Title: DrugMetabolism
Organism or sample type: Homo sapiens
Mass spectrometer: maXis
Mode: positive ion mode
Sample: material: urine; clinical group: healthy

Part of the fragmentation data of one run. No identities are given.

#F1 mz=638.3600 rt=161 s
Product m/z | 638.3608 | 632.3558 | 632.0232 | 575.1840 | 486.3072 | 333.1472 | 331.1601 | 313.1529 | 300.1643 | 232.0920
relative abundance | 100 | 17 | 21 | 21 | 19 | 20 | 24 | 20 | 16 | 18

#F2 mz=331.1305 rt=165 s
Product m/z | 331.1294 | 316.1060 | 315.0963 | 297.1463 | 283.1220 | 271.1406 | 258.1323 | 253.1242 | 153.1255 | 149.0563
relative abundance | 100 | 4 | 3 | 3 | 4 | 2 | 4 | 2 | 2 | 21

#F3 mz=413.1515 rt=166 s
Product m/z | 283.1293 | 280.0892 | 274.1227 | 253.1167 | 246.1297 | 239.1204 | 237.1072 | 199.1457 | 159.1180 | 122.0222
relative abundance | 59 | 13 | 100 | 19 | 23 | 26 | 12 | 14 | 12 | 44

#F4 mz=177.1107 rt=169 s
Product m/z | 177.1112 | 135.1154 | 131.1015 | 131.0631 | 130.0640 | 121.0461 | 104.0387 | 103.0348 | 101.0912 | 75.0381
relative abundance | 15 | 1 | 6 | 1 | 5 | 31 | 2 | 100 | 3 | 12

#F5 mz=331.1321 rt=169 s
Product m/z | 331.1303 | 329.2069 | 297.1426 | 283.1312 | 271.1566 | 258.1329 | 253.1423 | 169.1199 | 149.0587 | 141.1289
relative abundance | 100 | 2 | 2 | 5 | 3 | 2 | 2 | 3 | 16 | 3

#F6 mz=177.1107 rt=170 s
Product m/z | 177.1100 | 173.0714 | 134.0909 | 131.1037 | 130.0656 | 121.0460 | 104.0397 | 103.0347 | 101.0937 | 75.0384
relative abundance | 10 | 2 | 2 | 8 | 2 | 23 | 2 | 100 | 2 | 21

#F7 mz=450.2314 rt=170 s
Product m/z | 450.2276 | 433.2056 | 330.2139 | 329.2107 | 311.2043 | 277.1657 | 276.1574 | 275.1628 | 256.2156 | 255.2096
relative abundance | 51 | 56 | 22 | 78 | 16 | 19 | 100 | 18 | 20 | 85

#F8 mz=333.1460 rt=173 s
Product m/z | 333.1463 | 331.2276 | 300.1663 | 183.0654 | 182.0624 | 152.0879 | 151.0951 | 150.0892 | 149.0573 | 120.0768
relative abundance | 100 | 3 | 12 | 3 | 29 | 13 | 4 | 12 | 2 | 3

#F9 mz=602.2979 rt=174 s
Product m/z | 602.2972 | 349.2357 | 331.2292 | 327.0892 | 283.2431 | 222.1001 | 204.0842 | 186.0741 | 168.0665 | 138.0513
relative abundance | 9 | 16 | 13 | 8 | 19 | 13 | 100 | 38 | 8 | 31

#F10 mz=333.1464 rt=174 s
Product m/z | 333.1462 | 331.2306 | 331.1308 | 300.1664 | 182.0619 | 168.0985 | 152.0881 | 151.0971 | 150.0877 | 149.0576
relative abundance | 100 | 3 | 3 | 6 | 24 | 3 | 9 | 4 | 6 | 4

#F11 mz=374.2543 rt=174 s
Product m/z | 374.2523 | 372.2385 | 358.2055 | 297.2403 | 297.1636 | 199.1532 | 197.1144 | 195.1411 | 161.1344 | 149.0572
relative abundance | 100 | 16 | 7 | 7 | 7 | 8 | 9 | 7 | 10 | 30

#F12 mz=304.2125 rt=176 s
Product m/z | 304.2135 | 263.1117 | 247.0918 | 225.1494 | 207.0961 | 145.0625 | 144.0983 | 123.0777 | 85.0952 | 85.0242
relative abundance | 100 | 3 | 4 | 3 | 5 | 3 | 4 | 3 | 3 | 6

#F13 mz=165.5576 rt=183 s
Product m/z | 164.0294 | 158.0403 | 148.0780 | 147.0634 | 147.0386 | 130.0466 | 125.9871 | 125.0575 | 107.0838 | 101.0690
relative abundance | 88 | 63 | 100 | 54 | 58 | 56 | 76 | 44 | 81 | 64

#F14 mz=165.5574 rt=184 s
Product m/z | 155.0540 | 149.0406 | 147.0798 | 147.0354 | 130.0644 | 125.9860 | 123.0427 | 91.0064 | 84.9555 | 79.0487
relative abundance | 90 | 60 | 63 | 100 | 90 | 90 | 67 | 77 | 80 | 73

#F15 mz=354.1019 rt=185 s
Product m/z | 354.1033 | 352.1485 | 275.1467 | 274.1442 | 269.0033 | 190.9621 | 189.0545 | 188.9981 | 171.0477 | 157.0638
relative abundance | 98 | 6 | 16 | 100 | 6 | 5 | 50 | 5 | 5 | 5

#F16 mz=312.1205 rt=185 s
Product m/z | 312.1192 | 310.2018 | 252.1331 | 251.1283 | 151.1068 | 149.0950 | 144.1007 | 121.0988 | 86.0269 | 85.0243
relative abundance | 51 | 100 | 6 | 16 | 2 | 4 | 4 | 4 | 3 | 29

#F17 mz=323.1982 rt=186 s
Product m/z | 323.1957 | 289.1300 | 263.0601 | 241.1570 | 227.1404 | 213.1300 | 205.0831 | 171.0781 | 163.1124 | 105.0448
relative abundance | 100 | 4 | 6 | 4 | 10 | 6 | 4 | 5 | 4 | 4

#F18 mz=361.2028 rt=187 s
Product m/z | 361.2003 | 359.2621 | 267.1554 | 266.1690 | 231.1747 | 223.1167 | 209.1265 | 165.1344 | 151.1080 | 95.0852
relative abundance | 100 | 61 | 9 | 14 | 9 | 9 | 9 | 12 | 21 | 9

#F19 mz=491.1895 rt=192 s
Product m/z | 491.1927 | 488.3009 | 330.9298 | 316.1611 | 315.1547 | 314.1738 | 299.2466 | 276.1733 | 229.0909 | 201.0891
relative abundance | 100 | 8 | 8 | 11 | 48 | 35 | 8 | 9 | 14 | 10

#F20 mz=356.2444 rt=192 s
Product m/z | 356.2458 | 299.1465 | 297.1697 | 281.0926 | 279.1672 | 221.1629 | 153.1263 | 135.1152 | 97.0956 | 97.0606
relative abundance | 100 | 2 | 5 | 2 | 3 | 2 | 5 | 11 | 3 | 2

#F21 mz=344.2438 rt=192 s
Product m/z | 344.2476 | 327.2113 | 285.1698 | 272.1499 | 254.1585 | 217.1265 | 189.1272 | 181.9533 | 174.9660 | 163.0759
relative abundance | 100 | 6 | 17 | 7 | 13 | 7 | 6 | 11 | 7 | 12

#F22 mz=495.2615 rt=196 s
Product m/z | 493.2870 | 397.2636 | 320.2321 | 319.2262 | 302.2152 | 301.2178 | 299.2353 | 281.2381 | 273.2217 | 203.1488
relative abundance | 18 | 13 | 30 | 100 | 13 | 20 | 19 | 15 | 15 | 14

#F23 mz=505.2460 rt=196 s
Product m/z | 404.0309 | 348.2478 | 335.1982 | 331.2147 | 330.2087 | 330.1812 | 329.2065 | 329.1717 | 328.2481 | 255.1337
relative abundance | 30 | 30 | 53 | 34 | 42 | 34 | 77 | 100 | 53 | 28

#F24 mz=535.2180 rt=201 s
Product m/z | 533.2665 | 424.1871 | 361.1945 | 360.1899 | 359.1880 | 342.1721 | 341.1778 | 299.1278 | 295.1726 | 249.1442
relative abundance | 9 | 8 | 9 | 37 | 100 | 16 | 74 | 10 | 10 | 8

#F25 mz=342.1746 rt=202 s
Product m/z | 342.1769 | 284.1075 | 283.0964 | 219.1709 | 199.0854 | 182.0781 | 181.0658 | 163.0751 | 155.1071 | 137.1269
relative abundance | 100 | 26 | 28 | 24 | 14 | 10 | 23 | 10 | 9 | 11

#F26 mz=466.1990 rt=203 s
Product m/z | 466.1981 | 407.2472 | 406.1824 | 405.2536 | 405.1639 | 343.1262 | 318.1234 | 291.1203 | 285.1230 | 209.0791
relative abundance | 100 | 5 | 12 | 5 | 4 | 8 | 5 | 18 | 8 | 6

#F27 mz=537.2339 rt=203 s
Product m/z | 535.2859 | 362.2035 | 361.1974 | 360.2560 | 359.2576 | 359.1894 | 344.1954 | 343.1925 | 325.1821 | 287.1257
relative abundance | 100 | 22 | 61 | 39 | 85 | 28 | 26 | 79 | 48 | 28

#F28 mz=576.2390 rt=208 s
Product m/z | 576.2397 | 471.0958 | 383.3317 | 383.2970 | 300.1667 | 288.1403 | 285.1405 | 222.9525 | 213.1598 | 152.0917
relative abundance | 100 | 13 | 12 | 25 | 65 | 11 | 37 | 11 | 11 | 12

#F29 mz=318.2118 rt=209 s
Product m/z | 318.2125 | 316.2946 | 316.2491 | 277.0979 | 257.1690 | 215.0021 | 213.0036 | 165.0918 | 94.0263 | 76.9992
relative abundance | 23 | 9 | 100 | 8 | 10 | 9 | 9 | 11 | 45 | 11

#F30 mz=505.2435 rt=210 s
Product m/z | 505.2438 | 331.2205 | 331.1895 | 330.2132 | 329.2127 | 327.1953 | 303.1989 | 285.1958 | 233.1163 | 213.0905
relative abundance | 90 | 6 | 10 | 32 | 100 | 5 | 6 | 5 | 7 | 5

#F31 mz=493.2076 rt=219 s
Product m/z | 394.9001 | 319.1769 | 318.1773 | 317.1767 | 301.2537 | 301.2172 | 299.1648 | 284.2425 | 283.2424 | 165.0906
relative abundance | 7 | 7 | 25 | 100 | 15 | 8 | 29 | 8 | 15 | 7

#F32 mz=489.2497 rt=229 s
Product m/z | 489.2521 | 471.2335 | 325.2128 | 315.2236 | 314.2169 | 313.2173 | 297.1687 | 293.1557 | 163.1125 | 162.1122
relative abundance | 74 | 9 | 5 | 5 | 25 | 100 | 5 | 4 | 6 | 16

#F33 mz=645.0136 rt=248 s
Product m/z | 645.0202 | 619.0811 | 600.9828 | 548.7780 | 509.8871 | 428.7481 | 394.8969 | 365.1424 | 360.8715 | 337.1076
relative abundance | 98 | 60 | 49 | 70 | 87 | 66 | 47 | 45 | 60 | 100

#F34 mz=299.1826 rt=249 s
Product m/z | 299.1835 | 284.2994 | 282.2668 | 257.1044 | 253.1898 | 241.1270 | 232.9757 | 214.9699 | 200.0984 | 193.1901
relative abundance | 100 | 6 | 9 | 5 | 7 | 6 | 6 | 5 | 6 | 8

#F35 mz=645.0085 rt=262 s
Product m/z | 645.0077 | 643.0179 | 554.9293 | 534.0208 | 521.7339 | 513.0388 | 484.7456 | 388.0914 | 377.0213 | 314.9933
relative abundance | 100 | 41 | 30 | 32 | 28 | 42 | 36 | 28 | 32 | 46

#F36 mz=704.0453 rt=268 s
Product m/z | 701.1954 | 645.0228 | 644.0102 | 634.8180 | 615.0112 | 614.0505 | 368.8887 | 360.9081 | 240.0915 | 144.9921
relative abundance | 7 | 16 | 100 | 9 | 7 | 12 | 8 | 6 | 6 | 8

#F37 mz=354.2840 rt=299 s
Product m/z | 350.3248 | 332.3103 | 331.3045 | 327.1646 | 316.1010 | 313.2914 | 106.9724 | 97.0949 | 85.0966 | 75.0218
relative abundance | 14 | 18 | 100 | 12 | 8 | 19 | 8 | 9 | 9 | 15

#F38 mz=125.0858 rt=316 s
Product m/z | 115.9641 | 84.9517
relative abundance | 100 | 85

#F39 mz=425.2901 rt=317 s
Product m/z | 425.2873 | 379.1842 | 365.1402 | 349.1781 | 309.2531 | 247.0953 | 224.8818 | 223.1198 | 80.9437
relative abundance | 100 | 6 | 6 | 6 | 7 | 4 | 7 | 6 | 7

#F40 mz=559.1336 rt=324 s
Product m/z | 559.1294 | 456.1491 | 374.0936 | 373.0821 | 372.0970 | 357.0662 | 301.0685 | 301.0482 | 223.0603 | 126.0988
relative abundance | 100 | 4 | 5 | 5 | 5 | 15 | 5 | 4 | 4 | 4

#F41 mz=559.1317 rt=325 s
Product m/z | 559.1334 | 374.0977 | 373.0944 | 372.0954 | 357.0673 | 355.0781 | 297.0688 | 225.0605 | 224.0599 | 223.0686
relative abundance | 100 | 5 | 11 | 4 | 5 | 3 | 3 | 4 | 5 | 5

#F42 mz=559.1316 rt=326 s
Product m/z | 559.1348 | 373.0992 | 372.1025 | 357.0735 | 355.0761 | 304.0563 | 300.0631 | 299.0825 | 225.0581 | 223.0606
relative abundance | 100 | 12 | 6 | 7 | 4 | 3 | 8 | 4 | 6 | 5

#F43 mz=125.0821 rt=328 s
Product m/z | 125.0816 | 115.9647 | 102.9420 | 83.0574
relative abundance | 100 | 30 | 27 | 25

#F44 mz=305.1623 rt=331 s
Product m/z | 303.1454 | 298.9046 | 281.8972 | 280.9014 | 254.8976 | 252.8960 | 247.8916 | 238.9057 | 234.8891 | 208.8173
relative abundance | 52 | 25 | 31 | 100 | 21 | 23 | 21 | 21 | 21 | 24

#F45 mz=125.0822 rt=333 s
Product m/z | 125.0812 | 115.9601
relative abundance | 100 | 13

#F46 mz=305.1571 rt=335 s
Product m/z | 305.1597 | 282.8967 | 280.8764 | 264.8840 | 258.0735 | 253.8996 | 244.8721 | 168.0259 | 119.0521 | 98.0652
relative abundance | 100 | 11 | 6 | 6 | 7 | 7 | 6 | 9 | 6 | 7

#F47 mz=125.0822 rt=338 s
Product m/z | 125.0788 | 115.9600 | 107.0539 | 84.0384 | 83.0570
relative abundance | 100 | 24 | 18 | 12 | 40

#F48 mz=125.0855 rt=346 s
Product m/z | 122.0192 | 117.9503 | 115.9615 | 101.9453 | 83.0558
relative abundance | 34 | 40 | 100 | 30 | 39

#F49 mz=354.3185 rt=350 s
Product m/z | 354.3179 | 332.3067 | 331.3043 | 314.2911 | 313.3298 | 313.2915 | 295.2823 | 131.0822 | 97.1001 | 77.0011
relative abundance | 42 | 34 | 100 | 21 | 11 | 23 | 10 | 17 | 11 | 12

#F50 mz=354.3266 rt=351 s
Product m/z | 349.3236 | 332.3063 | 331.3039 | 313.2935 | 153.1664 | 135.9695 | 129.0730 | 121.0667 | 103.0353 | 89.0367
relative abundance | 11 | 20 | 100 | 18 | 11 | 11 | 15 | 10 | 11 | 13

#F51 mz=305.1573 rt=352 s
Product m/z | 305.1553 | 282.8772 | 281.8577 | 280.9005 | 262.8263 | 259.1737 | 252.9073 | 245.8746 | 208.0281 | 99.0763
relative abundance | 100 | 11 | 6 | 12 | 8 | 6 | 13 | 6 | 7 | 7

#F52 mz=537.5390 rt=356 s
Product m/z | 537.5394 | 503.0296 | 489.8027 | 471.7904 | 427.7754 | 381.8038 | 299.3024 | 283.2849 | 282.2804 | 281.3031
relative abundance | 100 | 13 | 49 | 11 | 10 | 13 | 89 | 13 | 81 | 41

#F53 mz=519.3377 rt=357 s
Product m/z | 461.3080 | 459.2997 | 404.2245 | 403.2395 | 349.2048 | 348.1636 | 347.1761 | 291.1163 | 235.0516 | 114.9751
relative abundance | 12 | 85 | 10 | 100 | 10 | 14 | 66 | 20 | 31 | 7

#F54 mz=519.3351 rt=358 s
Product m/z | 481.2917 | 461.3046 | 460.3100 | 459.3005 | 404.2440 | 403.2398 | 348.1811 | 347.1778 | 291.1151 | 235.0493
relative abundance | 20 | 13 | 12 | 74 | 24 | 82 | 23 | 100 | 20 | 28

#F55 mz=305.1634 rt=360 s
Product m/z | 282.9018 | 280.9153 | 277.0389 | 262.8891 | 255.9014 | 252.9093 | 250.8939 | 246.8884 | 191.8888 | 182.1297
relative abundance | 32 | 42 | 39 | 35 | 34 | 100 | 32 | 34 | 35 | 35

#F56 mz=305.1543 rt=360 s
Product m/z | 305.1534 | 300.9051 | 282.8977 | 281.8987 | 281.0229 | 280.8998 | 264.8900 | 262.8885 | 252.8999 | 217.0933
relative abundance | 100 | 7 | 15 | 7 | 4 | 17 | 5 | 9 | 5 | 5

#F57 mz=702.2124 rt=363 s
Product m/z | 445.1190 | 429.0893 | 373.1013 | 372.1083 | 371.1011 | 359.0286 | 356.0701 | 355.0695 | 299.0613 | 223.0652
relative abundance | 48 | 56 | 25 | 28 | 100 | 34 | 20 | 56 | 38 | 33

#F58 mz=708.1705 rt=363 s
Product m/z | 708.1682 | 447.1208 | 432.0847 | 375.0879 | 372.0990 | 359.0581 | 357.0754 | 301.0594 | 299.0546 | 223.0609
relative abundance | 100 | 8 | 15 | 9 | 15 | 7 | 10 | 11 | 7 | 7

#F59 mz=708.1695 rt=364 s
Product m/z | 708.1705 | 448.1243 | 373.1059 | 372.0966 | 361.0327 | 358.0832 | 357.0690 | 355.0731 | 286.0079 | 223.0622
relative abundance | 100 | 10 | 9 | 8 | 9 | 9 | 10 | 10 | 10 | 9

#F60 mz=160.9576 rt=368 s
Product m/z | 142.9514 | 133.0744 | 127.9506 | 120.0745 | 118.9729 | 117.9558 | 117.9337 | 114.9503 | 100.0713 | 85.0604
relative abundance | 46 | 24 | 22 | 27 | 26 | 100 | 22 | 34 | 50 | 28

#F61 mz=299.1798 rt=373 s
Product m/z | 283.1819 | 258.9438 | 257.9944 | 257.2352 | 253.1783 | 252.0493 | 237.9967 | 216.0849 | 205.1567 | 149.0647
relative abundance | 96 | 57 | 59 | 35 | 100 | 54 | 50 | 37 | 74 | 65

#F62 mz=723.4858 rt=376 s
Product m/z | 685.4424 | 664.4631 | 663.4538 | 609.4009 | 608.3989 | 607.3920 | 552.3347 | 551.3312 | 495.2742 | 440.2121
relative abundance | 25 | 35 | 100 | 15 | 16 | 50 | 10 | 16 | 22 | 9

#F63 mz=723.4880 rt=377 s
Product m/z | 686.4419 | 685.4372 | 664.4576 | 663.4548 | 608.3912 | 607.3980 | 551.3294 | 496.2626 | 495.2704 | 439.2032
relative abundance | 11 | 33 | 63 | 100 | 21 | 52 | 31 | 10 | 24 | 10

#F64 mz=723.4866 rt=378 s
Product m/z | 686.4348 | 685.4347 | 665.4667 | 664.4577 | 663.4559 | 608.4001 | 607.3942 | 552.3361 | 551.3314 | 495.2688
relative abundance | 7 | 19 | 10 | 54 | 100 | 15 | 35 | 14 | 41 | 18

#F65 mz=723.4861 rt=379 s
Product m/z | 686.4415 | 685.4393 | 665.4644 | 664.4613 | 663.4532 | 608.3937 | 607.3915 | 552.3356 | 551.3309 | 495.2675
relative abundance | 8 | 18 | 7 | 45 | 100 | 16 | 40 | 9 | 32 | 19

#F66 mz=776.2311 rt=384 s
Product m/z | 503.1119 | 445.1234 | 429.0923 | 372.1024 | 371.1009 | 357.0741 | 356.0699 | 355.0697 | 299.0666 | 223.0643
relative abundance | 21 | 44 | 24 | 45 | 100 | 23 | 29 | 96 | 34 | 33

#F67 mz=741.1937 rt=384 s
Product m/z | 503.1077 | 430.0905 | 429.0886 | 415.0382 | 359.0256 | 356.0741 | 355.0677 | 299.0618 | 239.0954 | 225.0432
relative abundance | 57 | 22 | 27 | 38 | 34 | 22 | 29 | 100 | 38 | 24

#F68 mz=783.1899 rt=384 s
Product m/z | 783.1952 | 781.1888 | 447.1114 | 446.1130 | 373.0976 | 372.0964 | 371.1002 | 358.0736 | 356.0786 | 124.0817
relative abundance | 36 | 100 | 9 | 9 | 13 | 9 | 15 | 16 | 10 | 9

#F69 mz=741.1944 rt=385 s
Product m/z | 503.1093 | 430.0838 | 429.0908 | 415.0352 | 359.0317 | 355.0682 | 300.0645 | 299.0598 | 281.0516 | 239.0934
relative abundance | 55 | 30 | 25 | 36 | 45 | 27 | 32 | 100 | 31 | 25

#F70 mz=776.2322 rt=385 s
Product m/z | 445.1192 | 429.0952 | 373.0981 | 372.0998 | 371.1022 | 357.0678 | 355.0694 | 299.0625 | 297.0835 | 223.0635
relative abundance | 46 | 34 | 26 | 24 | 100 | 37 | 98 | 51 | 29 | 40

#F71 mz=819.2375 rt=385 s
Product m/z | 504.1127 | 503.1099 | 445.1191 | 429.0890 | 372.0981 | 371.1031 | 356.0726 | 355.0661 | 299.0612 | 223.0602
relative abundance | 32 | 36 | 30 | 34 | 21 | 100 | 24 | 57 | 45 | 21

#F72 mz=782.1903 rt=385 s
Product m/z | 782.1894 | 447.1204 | 431.0806 | 374.0865 | 373.0981 | 372.0973 | 371.1039 | 357.0708 | 356.0715 | 223.0661
relative abundance | 100 | 28 | 25 | 25 | 28 | 33 | 32 | 27 | 47 | 25

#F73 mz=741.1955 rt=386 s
Product m/z | 504.1120 | 503.1107 | 429.0853 | 359.0352 | 355.0759 | 341.0166 | 300.0620 | 299.0595 | 281.0530 | 149.0421
relative abundance | 33 | 35 | 35 | 34 | 41 | 22 | 22 | 100 | 22 | 27

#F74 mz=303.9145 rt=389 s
Product m/z | 281.8892 | 280.9005 | 264.8844 | 263.8878 | 262.8875 | 252.9055 | 250.8943 | 244.8803 | 234.8852 | 192.8922
relative abundance | 27 | 100 | 22 | 26 | 37 | 69 | 46 | 37 | 33 | 18

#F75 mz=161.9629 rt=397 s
Product m/z | 161.9651 | 150.9553 | 127.9704 | 127.9481 | 122.0638 | 118.9573 | 117.9554 | 115.9579 | 107.9527 | 98.0281
relative abundance | 43 | 49 | 22 | 19 | 24 | 33 | 100 | 31 | 22 | 34

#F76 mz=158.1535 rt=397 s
Product m/z | 158.1520 | 148.9601 | 133.9726 | 133.9559 | 117.9572 | 115.9589
relative abundance | 100 | 7 | 9 | 5 | 9 | 13

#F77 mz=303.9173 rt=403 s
Product m/z | 298.9128 | 282.8975 | 281.9010 | 280.9017 | 264.8849 | 262.8936 | 252.9026 | 250.8873 | 236.9099 | 236.8911
relative abundance | 37 | 55 | 39 | 100 | 32 | 59 | 65 | 34 | 33 | 36

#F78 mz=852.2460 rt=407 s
Product m/z | 446.1216 | 445.1188 | 429.0857 | 372.1076 | 371.1045 | 356.0717 | 355.0693 | 299.0621 | 297.0846 | 223.0593
relative abundance | 16 | 51 | 20 | 27 | 100 | 16 | 49 | 15 | 23 | 28

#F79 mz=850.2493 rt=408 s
Product m/z | 850.2535 | 445.1190 | 429.0904 | 372.0997 | 371.1037 | 356.0713 | 355.0702 | 299.0637 | 297.0797 | 223.0618
relative abundance | 19 | 51 | 37 | 37 | 100 | 35 | 79 | 39 | 17 | 23

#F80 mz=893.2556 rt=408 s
Product m/z | 446.1281 | 445.1228 | 431.0879 | 429.0898 | 371.1016 | 359.0277 | 356.0747 | 355.0704 | 299.0625 | 239.0963
relative abundance | 20 | 47 | 20 | 38 | 79 | 22 | 28 | 100 | 44 | 20

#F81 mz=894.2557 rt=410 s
Product m/z | 445.1185 | 429.0883 | 373.0929 | 372.0948 | 371.1028 | 359.0271 | 356.0702 | 355.0693 | 299.0650 | 281.0508
relative abundance | 47 | 31 | 20 | 12 | 52 | 13 | 25 | 100 | 24 | 11

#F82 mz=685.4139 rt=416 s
Product m/z | 683.6566 | 626.3918 | 626.3327 | 625.3876 | 570.3203 | 569.3193 | 514.2591 | 513.2734 | 190.9066 | 138.0910
relative abundance | 10 | 21 | 18 | 100 | 12 | 29 | 13 | 29 | 8 | 9

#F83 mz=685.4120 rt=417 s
Product m/z | 626.3911 | 625.3857 | 613.8480 | 570.3178 | 569.3228 | 514.2590 | 513.2549 | 457.2015 | 397.2047 | 242.8528
relative abundance | 37 | 100 | 10 | 12 | 74 | 11 | 47 | 20 | 12 | 10

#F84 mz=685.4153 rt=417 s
Product m/z | 627.3848 | 626.3892 | 626.3304 | 625.3823 | 570.3231 | 569.3157 | 514.2522 | 513.2505 | 457.1953 | 401.2589
relative abundance | 17 | 62 | 7 | 100 | 30 | 44 | 24 | 17 | 15 | 8

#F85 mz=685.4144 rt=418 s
Product m/z | 627.3842 | 626.3837 | 625.3828 | 570.3163 | 569.3157 | 514.2642 | 513.2598 | 337.1068 | 227.0841 | 101.0523
relative abundance | 14 | 56 | 100 | 24 | 47 | 12 | 40 | 16 | 12 | 12

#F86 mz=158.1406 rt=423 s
Product m/z | 133.9720 | 117.9574 | 116.9690 | 115.9602 | 114.9775 | 102.0889
relative abundance | 67 | 43 | 24 | 100 | 19 | 31

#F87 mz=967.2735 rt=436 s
Product m/z | 445.1253 | 429.0894 | 372.0984 | 371.1026 | 359.0278 | 357.0677 | 356.0730 | 355.0686 | 299.0603 | 285.0098
relative abundance | 38 | 100 | 27 | 95 | 50 | 24 | 45 | 100 | 37 | 29

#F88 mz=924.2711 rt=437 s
Product m/z | 446.1213 | 445.1187 | 429.0866 | 373.0920 | 372.1022 | 371.1019 | 359.0383 | 356.0721 | 355.0703 | 297.0866
relative abundance | 29 | 66 | 45 | 29 | 34 | 78 | 27 | 19 | 100 | 15

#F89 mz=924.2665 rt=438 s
Product m/z | 446.1262 | 445.1153 | 430.0912 | 429.0906 | 372.0998 | 371.0975 | 355.0690 | 299.0678 | 297.0818 | 223.0620
relative abundance | 26 | 32 | 33 | 48 | 37 | 93 | 100 | 72 | 22 | 26

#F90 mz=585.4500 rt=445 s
Product m/z | 585.4512 | 583.5694 | 544.0024 | 543.1794 | 542.0168 | 243.9338 | 233.0813 | 204.0040 | 177.0048 | 151.1461
relative abundance | 100 | 17 | 11 | 14 | 11 | 12 | 11 | 12 | 11 | 11

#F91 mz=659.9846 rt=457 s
Product m/z | 659.9796 | 622.0293 | 611.1239 | 548.4351 | 539.2331 | 521.1070 | 470.7526 | 441.3838 | 402.8192 | 350.2388
relative abundance | 100 | 13 | 14 | 20 | 11 | 11 | 11 | 10 | 11 | 11
